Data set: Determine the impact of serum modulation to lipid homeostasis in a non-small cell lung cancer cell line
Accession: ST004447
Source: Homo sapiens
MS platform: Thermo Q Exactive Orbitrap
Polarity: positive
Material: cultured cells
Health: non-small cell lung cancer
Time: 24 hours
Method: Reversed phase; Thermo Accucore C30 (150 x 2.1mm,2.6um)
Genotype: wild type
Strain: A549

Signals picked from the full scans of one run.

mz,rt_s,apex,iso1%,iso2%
608.560,1165,9.4e5,52,-
784.584,1165,6.0e5,-,-
818.690,1165,4.0e5,-,-
610.566,1165,3.5e5,42,-
825.713,1165,2.6e5,-,-
804.588,1165,2.2e5,-,-
620.599,1165,1.9e5,-,-
834.697,1165,1.9e5,-,-
717.604,1165,1.9e5,-,-
784.526,1165,1.7e5,-,-
769.646,1165,1.4e5,-,-
619.596,1165,1.4e5,-,-
825.611,1165,1.4e5,-,-
614.579,1165,1.3e5,-,-
836.660,1165,1.2e5,-,-
778.574,1166,8.5e5,40,-
781.584,1166,3.8e5,54,-
767.638,1166,1.9e5,-,-
615.583,1166,1.7e5,-,-
618.593,1166,1.7e5,-,-
630.332,1166,1.4e5,-,-
715.597,1166,1.4e5,-,-
771.560,1166,1.1e6,46,31
838.232,1166,4.2e5,-,-
818.427,1166,2.4e5,-,-
689.581,1166,2.3e5,-,-
835.701,1166,1.9e5,-,-
815.213,1166,1.4e5,-,-
822.600,1167,4.3e5,59,-
819.630,1167,3.5e5,-,-
848.652,1167,1.2e5,86,-
355.069,1168,6.2e5,-,-
758.588,1168,4.9e5,-,-
790.535,1168,3.2e5,-,-
733.555,1168,1.8e5,-,-
737.581,1168,1.7e5,-,-
893.776,1168,1.4e5,-,-
843.657,1168,8.4e5,-,-
845.664,1168,8.2e5,-,-
759.591,1168,5.4e5,-,-
